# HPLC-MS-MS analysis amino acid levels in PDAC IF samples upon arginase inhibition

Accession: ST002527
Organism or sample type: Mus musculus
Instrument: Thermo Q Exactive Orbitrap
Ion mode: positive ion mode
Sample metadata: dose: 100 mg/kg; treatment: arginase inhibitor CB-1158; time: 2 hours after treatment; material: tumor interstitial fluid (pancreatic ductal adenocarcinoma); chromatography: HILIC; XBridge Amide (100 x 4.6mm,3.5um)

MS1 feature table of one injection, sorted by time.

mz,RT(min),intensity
106.086,8.94,4.7e5
152.141,8.94,4.5e5
327.188,8.94,2.0e5
418.156,8.94,1.6e5
77.072,8.94,1.5e5
98.984,8.94,1.4e5
193.154,8.94,1.4e5
276.000,8.94,1.1e5
140.108,8.94,9.9e4
92.046,8.94,9.0e4
272.017,8.94,8.6e4
165.112,8.94,8.3e4
160.125,8.96,8.0e5
256.188,8.96,6.3e5
157.074,8.96,4.6e5
345.200,8.96,3.1e5
276.191,8.96,2.4e5
160.061,8.96,2.0e5
167.092,8.96,1.7e5
274.959,8.96,1.2e5
291.082,8.96,1.0e5
63.048,8.96,9.8e4
146.180,8.96,9.1e4
158.117,8.96,8.0e4
206.117,8.96,7.5e4
76.079,8.96,7.0e4
204.098,8.96,5.9e4
60.045,8.98,8.0e5
198.085,8.98,5.3e5
356.215,8.98,4.3e5
187.069,8.98,3.4e5
336.188,8.98,3.1e5
383.213,8.98,2.6e5
178.058,8.98,2.6e5
163.109,8.98,2.3e5
134.111,8.98,2.1e5
202.098,8.98,2.1e5
157.097,8.98,2.1e5
298.052,8.98,2.0e5
177.100,8.98,1.7e5
360.228,8.98,1.3e5
308.064,8.98,8.4e4
243.037,8.98,7.9e4
393.285,8.98,5.8e4
161.130,9.01,5.7e5
87.055,9.01,4.2e5
138.114,9.01,3.5e5
191.066,9.01,2.9e5
205.119,9.01,2.8e5
276.118,9.01,2.7e5
399.187,9.01,2.0e5
134.058,9.01,1.5e5
113.071,9.01,1.4e5
240.156,9.01,1.2e5
190.047,9.01,1.1e5
150.076,9.01,1.1e5
225.083,9.01,1.1e5
140.011,9.01,9.9e4
109.054,9.01,9.4e4
145.097,9.01,8.1e4
177.088,9.03,7.7e5
239.172,9.03,5.6e5
121.087,9.03,5.6e5
220.072,9.03,4.9e5
386.025,9.03,3.9e5
324.058,9.03,3.3e5
111.092,9.03,2.9e5
365.105,9.03,2.5e5
232.958,9.03,1.4e5
192.998,9.03,1.3e5
112.050,9.03,1.3e5
205.042,9.03,1.2e5
133.055,9.03,1.1e5
231.026,9.03,1.1e5
429.044,9.03,9.9e4
119.100,9.03,8.8e4
143.081,9.03,8.3e4
111.055,9.03,8.2e4
171.016,9.03,8.0e4
187.126,9.03,7.7e4
235.092,9.03,7.4e4
281.028,9.03,7.1e4
279.086,9.03,7.0e4
230.943,9.03,6.9e4
186.076,9.03,6.5e4
203.223,9.05,7.4e5
325.042,9.05,6.5e5
241.057,9.05,5.9e5
212.043,9.05,4.6e5
489.113,9.05,3.8e5
115.086,9.05,3.5e5
134.129,9.05,3.2e5
331.044,9.05,2.9e5
129.138,9.05,2.8e5
204.086,9.05,2.7e5
349.054,9.05,2.4e5
160.157,9.05,1.8e5
342.069,9.05,1.4e5
437.143,9.05,1.4e5
158.165,9.05,1.3e5
391.065,9.05,1.2e5
291.974,9.05,1.2e5
104.110,9.05,1.2e5
362.014,9.05,1.1e5
109.076,9.05,9.5e4
236.040,9.05,7.9e4
175.110,9.05,7.8e4
169.994,9.05,7.5e4
215.223,9.05,7.3e4
210.977,9.05,7.2e4
231.097,9.05,6.4e4
228.232,9.05,5.1e4
246.917,9.08,5.0e5
165.987,9.08,1.7e5
249.999,9.08,1.5e5
256.028,9.08,1.4e5
362.998,9.08,1.3e5
369.000,9.08,1.1e5
475.098,9.08,8.9e4
233.078,9.08,7.1e4
104.112,9.08,4.0e4
74.078,9.10,7.2e5
248.932,9.10,6.8e5
185.968,9.10,6.4e5
259.029,9.10,5.6e5
96.928,9.10,4.7e5
184.073,9.10,3.7e5
252.014,9.10,3.4e5
75.057,9.10,2.1e5
139.015,9.10,2.1e5
170.032,9.10,1.9e5
453.167,9.10,1.9e5
183.959,9.10,1.6e5
156.042,9.10,1.4e5
302.063,9.10,1.3e5
210.970,9.10,1.3e5
250.930,9.10,1.1e5
387.009,9.10,9.5e4
339.034,9.10,7.6e4
116.030,9.10,7.4e4
355.008,9.13,5.0e5
222.988,9.13,3.2e5
209.956,9.13,2.4e5
340.018,9.13,2.2e5
298.063,9.13,2.2e5
297.069,9.13,2.0e5
187.966,9.13,1.3e5
306.949,9.13,1.1e5
294.987,9.13,1.0e5
219.917,9.13,1.0e5
233.987,9.13,9.6e4
242.997,9.13,9.4e4
423.981,9.13,9.0e4
247.912,9.13,8.5e4
455.010,9.13,8.0e4
246.004,9.13,6.0e4
240.999,9.15,6.0e5
394.042,9.15,3.4e5
419.034,9.15,2.4e5
400.954,9.15,2.2e5
210.940,9.15,1.7e5
195.977,9.15,1.2e5
288.886,9.15,6.7e4
266.151,9.15,5.9e4
284.052,9.15,5.2e4
62.060,9.18,8.0e5
151.951,9.18,7.0e5
231.988,9.18,5.7e5
277.103,9.18,3.8e5
214.840,9.18,3.7e5
310.819,9.18,3.5e5
306.938,9.18,3.5e5
286.888,9.18,3.3e5
136.932,9.18,3.3e5
315.058,9.18,2.4e5
408.795,9.18,2.3e5
284.872,9.18,2.1e5
329.965,9.18,2.0e5
152.022,9.18,2.0e5
344.893,9.18,1.8e5
279.938,9.18,1.8e5
373.029,9.18,1.8e5
196.952,9.18,1.8e5
136.920,9.18,1.7e5
452.984,9.18,1.7e5
283.945,9.18,1.4e5
223.972,9.18,1.3e5
268.808,9.18,1.2e5
377.974,9.18,1.2e5
298.992,9.18,1.1e5
139.915,9.18,1.0e5
154.955,9.18,9.3e4
377.915,9.18,8.7e4
249.928,9.18,8.6e4
200.988,9.18,8.2e4
200.012,9.18,6.4e4
261.928,9.18,6.3e4
136.945,9.20,7.3e5
292.881,9.20,6.9e5
294.929,9.20,4.7e5
